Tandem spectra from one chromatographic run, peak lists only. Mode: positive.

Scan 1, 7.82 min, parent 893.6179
146.9797 : 4
184.0739 : 100
185.0724 : 10
187.0806 : 3
204.0917 : 6
652.5350 : 6
652.5950 : 12
653.6029 : 6
776.5155 : 5
776.5890 : 17
777.4983 : 3
777.5862 : 6
778.6064 : 5
835.4548 : 3
835.6706 : 13
836.5658 : 3
836.6597 : 11
891.6714 : 5

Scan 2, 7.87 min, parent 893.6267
146.9745 : 6
184.0175 : 4
184.0731 : 100
185.0818 : 6
204.0872 : 5
226.9546 : 3
352.8795 : 3
484.2035 : 3
554.5105 : 4
652.5566 : 6
652.6043 : 22
653.6014 : 4
776.4622 : 4
776.5536 : 15
777.6002 : 6
835.6519 : 17
836.6084 : 6
836.6692 : 12

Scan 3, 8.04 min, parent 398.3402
104.1084 : 4
124.9984 : 5
184.0078 : 8
184.0719 : 100
199.0882 : 4
252.1935 : 4
264.2659 : 50
265.2668 : 10

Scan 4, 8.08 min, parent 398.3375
96.0894 : 5
117.9957 : 5
147.1125 : 6
184.0737 : 100
185.0774 : 6
186.0376 : 6
250.2351 : 9
264.2624 : 59
265.2714 : 12
278.2717 : 6

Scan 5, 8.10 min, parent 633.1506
168.0554 : 1
184.0805 : 1
223.0618 : 1
224.0614 : 1
225.0440 : 1
285.0045 : 2
287.0096 : 1
299.0654 : 2
301.0554 : 2
303.0232 : 1
355.0662 : 1
356.0648 : 1
357.0681 : 3
359.0208 : 1
360.0368 : 1
361.0219 : 1
374.1038 : 1
633.1483 : 100

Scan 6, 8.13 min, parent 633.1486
184.0630 : 1
223.0542 : 2
225.0462 : 3
227.0380 : 1
267.0047 : 1
285.0121 : 1
286.0031 : 1
299.0532 : 2
300.0662 : 1
301.0613 : 1
303.0215 : 1
305.0169 : 2
356.0638 : 1
357.0650 : 3
358.0667 : 2
359.0219 : 1
360.0388 : 1
633.1481 : 100

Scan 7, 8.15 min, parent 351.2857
125.0016 : 7
184.0739 : 100
185.0752 : 7
256.2589 : 4
262.2528 : 48
263.2528 : 12

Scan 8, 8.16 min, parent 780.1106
146.9843 : 9
184.0746 : 100
393.2848 : 6
413.2417 : 9
540.4337 : 9
540.4754 : 26
541.4800 : 9
542.4843 : 6
652.5910 : 12
664.3920 : 12
664.4655 : 36
665.4697 : 22
723.4632 : 16
723.5403 : 64
724.4559 : 7
724.5417 : 28
776.5748 : 19
777.5823 : 7

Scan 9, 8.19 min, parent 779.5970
146.9808 : 14
184.0742 : 100
185.0737 : 5
540.4747 : 10
541.4839 : 4
652.5760 : 4
652.6111 : 5
664.4656 : 24
665.4700 : 11
721.4832 : 4
723.3875 : 6
723.5408 : 44
724.4911 : 11
724.5445 : 18
725.5195 : 4
725.5522 : 5
776.5914 : 18
777.6115 : 8

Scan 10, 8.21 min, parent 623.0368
125.9923 : 8
287.9510 : 7
289.9474 : 7
331.9525 : 18
351.9527 : 8
393.9684 : 26
413.9762 : 17
415.9715 : 21
455.9940 : 27
457.9886 : 8
475.9977 : 20
477.9964 : 35
478.9892 : 8
520.0073 : 6
540.0046 : 100
541.0097 : 8
558.0196 : 33
623.0327 : 87

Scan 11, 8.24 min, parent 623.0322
287.9524 : 7
288.9264 : 7
289.9480 : 12
331.9563 : 12
351.9578 : 15
393.9716 : 36
395.9625 : 16
413.9781 : 23
415.9628 : 13
455.9303 : 7
455.9809 : 19
475.9914 : 22
477.9942 : 34
478.9709 : 8
540.0068 : 100
541.0086 : 9
558.0157 : 34
623.0317 : 96

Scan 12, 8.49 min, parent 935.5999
104.1089 : 7
146.9810 : 6
184.0724 : 7
200.9522 : 9
206.0524 : 8
208.1561 : 10
303.9930 : 15
304.9322 : 6
305.9797 : 100
306.9850 : 17
321.1306 : 6
665.4507 : 7
712.5327 : 6
776.5366 : 10
835.6667 : 10
836.6709 : 7
933.5607 : 6
933.6274 : 8

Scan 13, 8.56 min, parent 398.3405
122.0714 : 5
132.9876 : 4
184.0733 : 100
185.0817 : 12
264.2718 : 36
265.2766 : 12

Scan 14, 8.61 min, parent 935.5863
206.0559 : 10
207.0613 : 5
226.9541 : 6
283.0151 : 10
289.9878 : 5
303.9813 : 10
305.9777 : 100
306.9827 : 23
465.2326 : 5
651.5867 : 6
652.5886 : 7
665.5037 : 4
711.5416 : 6
737.5316 : 5
752.5474 : 5
776.5935 : 5
835.6660 : 5
935.5840 : 16

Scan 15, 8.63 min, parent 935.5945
114.0664 : 6
146.9837 : 9
183.0605 : 5
184.0613 : 5
206.0503 : 5
228.0358 : 5
236.9940 : 5
286.9869 : 7
303.9907 : 6
305.9804 : 100
306.9818 : 22
307.9746 : 9
540.4781 : 6
776.5444 : 7
776.5994 : 8
917.5955 : 5
933.1630 : 5
935.5901 : 12

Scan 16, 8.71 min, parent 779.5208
133.1044 : 6
135.0046 : 5
146.9821 : 16
184.0710 : 100
185.0811 : 7
216.9129 : 5
226.9615 : 9
425.2998 : 5
528.4629 : 19
540.4808 : 15
578.5293 : 5
652.4429 : 9
652.5741 : 7
664.4713 : 6
711.5093 : 7
723.4656 : 5
723.5129 : 7
724.5291 : 9

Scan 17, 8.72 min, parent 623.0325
125.9900 : 8
289.9375 : 15
329.9622 : 8
331.9510 : 16
349.9652 : 8
351.9529 : 13
393.9694 : 30
413.9806 : 21
415.9639 : 13
455.9884 : 35
457.9813 : 9
475.9991 : 20
477.9889 : 48
539.9995 : 99
540.9955 : 12
558.0183 : 37
620.1168 : 8
623.0364 : 100

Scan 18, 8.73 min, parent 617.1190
184.8717 : 6
226.9487 : 7
268.0116 : 5
284.8095 : 7
299.0588 : 9
301.0546 : 8
311.9420 : 5
349.9693 : 5
352.7865 : 5
518.8685 : 5
540.0079 : 11
560.1859 : 7
560.2552 : 18
615.6096 : 6
617.1196 : 100

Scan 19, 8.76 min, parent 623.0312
287.9414 : 10
289.9413 : 7
331.9471 : 9
351.9545 : 7
393.9715 : 18
413.9826 : 11
415.9699 : 10
455.9102 : 7
455.9451 : 8
455.9858 : 15
457.9818 : 10
475.9892 : 29
477.9901 : 39
478.9761 : 8
540.0054 : 100
541.0081 : 17
558.0130 : 30
623.0302 : 63

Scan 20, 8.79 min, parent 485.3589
107.0888 : 4
149.0191 : 4
158.9640 : 10
162.1386 : 5
236.2477 : 4
284.7983 : 4
485.3604 : 100

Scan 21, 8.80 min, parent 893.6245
184.0740 : 100
185.0694 : 16
191.0397 : 5
226.9554 : 6
447.3157 : 6
469.3488 : 6
540.4755 : 6
560.2394 : 6
599.4999 : 8
652.5959 : 13
776.6058 : 14
777.5864 : 12
778.5846 : 5
828.4576 : 7
835.5847 : 8
835.6826 : 17
836.6750 : 6
891.7319 : 8

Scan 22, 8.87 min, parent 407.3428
125.0013 : 5
134.9729 : 4
135.1108 : 5
147.9685 : 3
150.0895 : 3
184.0441 : 15
184.0740 : 100
185.0796 : 8
186.0616 : 3
201.1727 : 3
262.2473 : 4
263.2640 : 3
264.2110 : 5
264.2689 : 28
265.2769 : 11
338.2598 : 3
365.2853 : 3
405.1785 : 5

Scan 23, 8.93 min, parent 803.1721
184.0751 : 100
200.9554 : 6
226.9524 : 12
269.9747 : 4
285.0381 : 8
359.0202 : 5
359.0565 : 14
369.3395 : 4
410.1526 : 4
410.1983 : 13
438.1859 : 5
467.1014 : 24
468.1058 : 11
469.1185 : 4
541.1198 : 29
542.0881 : 12
543.1125 : 9
631.4749 : 4

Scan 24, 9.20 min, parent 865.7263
135.1118 : 13
168.0587 : 13
184.0736 : 100
185.0797 : 48
216.9290 : 21
218.9192 : 18
226.9513 : 41
239.2410 : 13
258.1096 : 17
278.1378 : 15
311.2849 : 13
339.2920 : 14
565.5271 : 17
583.4785 : 21
587.4991 : 21
798.2831 : 14
863.7449 : 13

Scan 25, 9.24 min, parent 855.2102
123.1162 : 2
158.9654 : 2
207.9988 : 2
226.9529 : 3
233.1850 : 2
233.2169 : 2
285.0038 : 2
299.0614 : 2
355.0584 : 4
356.0818 : 2
357.0817 : 2
359.0004 : 2
549.4990 : 3
563.4985 : 2
589.4822 : 3
853.5750 : 2
853.6400 : 3
855.2085 : 100

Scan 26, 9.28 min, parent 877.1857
211.0199 : 10
359.0548 : 26
360.0588 : 8
361.0185 : 6
433.0701 : 28
434.0686 : 10
435.0630 : 8
467.1053 : 30
468.1003 : 11
469.0946 : 7
541.1187 : 100
542.1166 : 38
543.1229 : 41
544.1191 : 8
615.1442 : 17
616.1460 : 7
617.1462 : 6
750.5322 : 6

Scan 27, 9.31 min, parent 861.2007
158.9591 : 3
198.9829 : 2
216.9268 : 5
226.9539 : 7
420.8188 : 2
560.2588 : 3
579.3812 : 2
678.6201 : 4
688.1393 : 2
856.1963 : 3
857.2128 : 64
857.9670 : 3
858.0864 : 10
858.2070 : 100
858.4839 : 3
859.2083 : 65
859.6883 : 2
861.1962 : 18

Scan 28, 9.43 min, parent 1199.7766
104.1077 : 4
200.9439 : 4
226.9468 : 9
352.8835 : 5
352.9620 : 4
362.9333 : 4
448.9550 : 4
893.7189 : 4
1197.7599 : 4
1199.7791 : 100

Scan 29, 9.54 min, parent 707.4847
158.9584 : 4
176.9925 : 3
184.0719 : 7
185.0799 : 3
200.9422 : 4
226.9500 : 6
242.1414 : 3
325.2128 : 4
637.4072 : 4
639.2352 : 4
639.2853 : 4
639.4990 : 100
640.4979 : 42
641.4969 : 16

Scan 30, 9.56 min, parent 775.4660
158.9683 : 9
200.9514 : 8
226.9552 : 16
228.9539 : 6
282.2840 : 6
337.2681 : 7
355.0840 : 6
405.1951 : 6
450.3613 : 6
637.4738 : 5
639.4921 : 100
640.5031 : 37
641.4584 : 5
641.5117 : 12
677.5489 : 6
705.3645 : 6

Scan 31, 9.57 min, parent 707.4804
174.9229 : 5
184.0719 : 12
200.9484 : 12
226.9519 : 11
359.2520 : 5
573.0104 : 5
639.4940 : 100
640.3659 : 6
640.4407 : 17
640.5072 : 35
641.5011 : 14

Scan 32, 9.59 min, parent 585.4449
158.9699 : 8
184.8857 : 3
200.9486 : 4
216.9169 : 4
226.9503 : 3
243.9454 : 4
302.9836 : 4
315.2032 : 3
380.9484 : 3
473.3229 : 3
529.3865 : 12
585.4433 : 100

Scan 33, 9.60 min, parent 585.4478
107.9676 : 4
135.0059 : 3
158.9424 : 3
175.0656 : 3
226.9525 : 10
264.2566 : 3
511.3681 : 3
529.3834 : 16
530.3782 : 3
585.4484 : 100

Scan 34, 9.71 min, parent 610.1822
167.0571 : 49
221.0844 : 19
225.0483 : 25
239.0936 : 79
240.0961 : 17
241.0975 : 13
285.0088 : 59
299.0603 : 83
300.0613 : 16
301.0626 : 14
303.0173 : 19
355.0690 : 100
356.0690 : 59
357.0663 : 18
373.0822 : 21
415.0373 : 13
418.9954 : 29
419.9911 : 13

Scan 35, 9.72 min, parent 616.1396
158.9674 : 6
169.0585 : 9
216.9264 : 8
239.0578 : 7
239.0947 : 9
240.0973 : 12
241.0914 : 13
242.0935 : 7
270.9839 : 6
287.9981 : 9
299.0611 : 11
300.0609 : 7
305.0195 : 7
355.0746 : 15
356.0532 : 6
357.0693 : 16
358.0721 : 12
616.1368 : 100

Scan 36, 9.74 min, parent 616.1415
167.0544 : 21
169.0351 : 6
218.9184 : 8
239.0915 : 6
241.0928 : 7
243.0840 : 10
285.0154 : 12
285.9964 : 6
286.0207 : 10
287.0094 : 11
289.0156 : 6
300.0675 : 6
301.0610 : 12
356.0634 : 10
357.0715 : 14
358.0655 : 13
422.9899 : 8
616.1343 : 100

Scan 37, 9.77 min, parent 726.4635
685.4359 : 100
686.4391 : 47
687.4435 : 11

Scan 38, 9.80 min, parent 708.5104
200.9530 : 14
439.1986 : 24
495.1899 : 17
495.2593 : 90
496.2551 : 34
497.2767 : 15
551.3268 : 100
552.3253 : 47
607.3932 : 60
608.3887 : 38
609.3998 : 11
639.4453 : 12
639.4883 : 22
640.4955 : 12
641.5081 : 64
642.5110 : 27
663.4570 : 39
664.4525 : 23

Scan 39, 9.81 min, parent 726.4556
685.4330 : 100
686.4368 : 47
687.4423 : 11

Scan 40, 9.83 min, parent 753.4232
158.9676 : 7
175.9583 : 4
358.1540 : 4
369.3349 : 4
496.2577 : 4
551.3187 : 5
615.3341 : 5
615.4955 : 100
616.3823 : 5
616.4974 : 53
617.4451 : 8
617.4841 : 8
685.4318 : 37
686.3428 : 6
686.4373 : 20
687.3215 : 5
687.3967 : 4

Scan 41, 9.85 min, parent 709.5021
327.2314 : 3
439.2024 : 3
495.2580 : 13
551.3253 : 12
552.3306 : 8
607.3937 : 11
608.4262 : 3
609.4125 : 4
639.4943 : 4
641.3763 : 4
641.5122 : 100
642.5121 : 38
643.4779 : 9
643.5112 : 8
663.4359 : 8
664.4564 : 6
665.4469 : 3
707.1945 : 3

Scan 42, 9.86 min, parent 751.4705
158.9589 : 8
226.9544 : 6
495.2733 : 8
551.3030 : 5
615.4969 : 100
616.4396 : 16
616.4987 : 26
617.4880 : 6
685.4333 : 20
686.4388 : 9

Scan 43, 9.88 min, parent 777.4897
158.9599 : 7
184.0719 : 4
216.9339 : 3
273.0344 : 2
641.3799 : 6
641.5078 : 100
642.2120 : 2
642.3561 : 3
642.4312 : 7
642.5171 : 44
643.5275 : 12
644.5168 : 2
775.5261 : 2

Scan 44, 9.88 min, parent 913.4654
158.9654 : 32
226.9530 : 100
227.9564 : 7
228.9138 : 2
294.9427 : 10
336.9412 : 2
615.5062 : 3
641.4385 : 2
641.5211 : 9
642.5296 : 4

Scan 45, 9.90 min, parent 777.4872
97.1057 : 5
158.9641 : 5
200.9353 : 6
207.0903 : 4
226.9577 : 6
299.0562 : 6
407.2001 : 4
572.9490 : 4
641.3188 : 5
641.5053 : 100
642.5103 : 56
643.4689 : 5
643.5339 : 16
653.4240 : 4
775.5662 : 7

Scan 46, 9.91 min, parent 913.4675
157.9926 : 3
158.9664 : 23
159.9695 : 3
189.1741 : 3
226.9516 : 100
294.9317 : 12
327.2162 : 3
641.5286 : 4
643.5626 : 3
844.5102 : 3
853.7467 : 3

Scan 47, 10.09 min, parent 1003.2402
158.9475 : 5
158.9660 : 7
159.0027 : 6
216.9189 : 6
223.0673 : 6
224.0492 : 5
226.9506 : 14
285.0060 : 8
299.0572 : 8
301.0532 : 6
355.0638 : 9
371.0968 : 6
373.0665 : 8
415.0299 : 5
525.8852 : 6
809.6500 : 5
930.7184 : 6
1003.2527 : 100

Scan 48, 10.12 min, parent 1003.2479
223.0648 : 5
226.9501 : 4
285.0122 : 3
299.0632 : 5
301.0636 : 3
355.0701 : 14
356.0718 : 8
357.0663 : 5
359.0293 : 6
361.0262 : 3
371.1008 : 4
372.0971 : 5
373.0831 : 4
374.0787 : 3
429.0909 : 5
430.0882 : 3
431.0918 : 3
1003.2462 : 100

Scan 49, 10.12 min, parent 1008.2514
226.9487 : 4
1003.1747 : 3
1003.2631 : 10
1003.9702 : 2
1004.1068 : 6
1004.2503 : 55
1005.2480 : 100
1006.2489 : 72
1008.2505 : 19

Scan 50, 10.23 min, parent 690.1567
184.0776 : 15
226.9382 : 8
227.0370 : 15
239.0998 : 11
241.0900 : 10
356.0745 : 9
359.0164 : 11
360.0049 : 8
361.0176 : 13
362.0294 : 7
432.0953 : 9
618.4995 : 11
619.5262 : 6
686.4554 : 21
687.3652 : 6
687.4509 : 9
688.3981 : 11
690.1600 : 100

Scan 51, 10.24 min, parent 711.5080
327.2220 : 7
345.1433 : 6
528.4212 : 5
641.5134 : 8
643.5190 : 100
644.5303 : 43
645.5391 : 16
709.1733 : 7

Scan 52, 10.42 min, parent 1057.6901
158.9638 : 67
226.9500 : 100
227.9569 : 5
228.9458 : 4
853.6990 : 9
854.7318 : 11

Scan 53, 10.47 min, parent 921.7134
158.9654 : 7
226.9494 : 7
549.4791 : 6
571.4493 : 8
572.4910 : 4
575.4872 : 5
576.4585 : 4
577.5223 : 7
599.4878 : 5
643.5369 : 4
853.4169 : 5
853.4974 : 7
853.6094 : 19
853.7172 : 100
854.5771 : 10
854.7278 : 61
855.7332 : 18
856.7595 : 6

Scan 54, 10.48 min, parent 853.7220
263.1467 : 5
294.9348 : 5
317.1993 : 6
319.2557 : 6
549.4589 : 6
549.5075 : 12
571.4272 : 8
571.4604 : 11
576.4784 : 7
577.5220 : 13
589.4130 : 6
600.4835 : 8
721.5664 : 9
850.6815 : 6
852.0620 : 6
853.7217 : 100

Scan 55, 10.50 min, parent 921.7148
151.1126 : 4
226.9523 : 4
379.0054 : 4
549.4825 : 11
569.4464 : 5
571.4699 : 12
575.4581 : 5
575.4940 : 4
576.5251 : 3
597.4626 : 6
599.4985 : 5
603.4990 : 3
853.5378 : 10
853.5825 : 8
853.7230 : 100
854.7162 : 57
855.7290 : 18
856.7511 : 5

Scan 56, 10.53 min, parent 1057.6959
158.9655 : 64
226.9063 : 12
226.9521 : 100
227.9445 : 7
228.9606 : 9
434.1130 : 6
853.6152 : 8
853.7330 : 20
854.7372 : 6
855.7255 : 5

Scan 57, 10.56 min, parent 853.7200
109.1116 : 7
353.2229 : 5
549.4771 : 12
571.4481 : 10
572.4436 : 5
572.4764 : 6
575.4989 : 6
577.5208 : 10
578.5210 : 10
597.4816 : 11
598.4981 : 5
600.5178 : 6
853.7267 : 100

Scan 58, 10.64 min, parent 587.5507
587.4203 : 7
587.4810 : 26
587.5443 : 100

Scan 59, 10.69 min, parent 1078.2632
158.9607 : 6
175.9572 : 3
226.9464 : 12
243.9226 : 3
299.0537 : 4
355.0625 : 9
356.0623 : 5
358.0659 : 7
359.0096 : 7
360.0298 : 5
362.0200 : 3
371.0622 : 4
371.0938 : 6
372.1062 : 4
373.1188 : 4
810.6135 : 3
1076.7072 : 3
1078.2599 : 100

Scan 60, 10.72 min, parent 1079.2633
158.9640 : 3
299.0630 : 2
355.0755 : 3
356.0551 : 3
371.0911 : 2
373.0995 : 2
374.0822 : 2
447.1173 : 2
1076.9500 : 2
1077.2651 : 100
1079.2672 : 97

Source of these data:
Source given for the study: animalia
Mass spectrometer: maXis
Preparation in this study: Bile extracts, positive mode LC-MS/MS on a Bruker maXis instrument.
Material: bile
Method: positive mode LC-MS/MS, maXis
Data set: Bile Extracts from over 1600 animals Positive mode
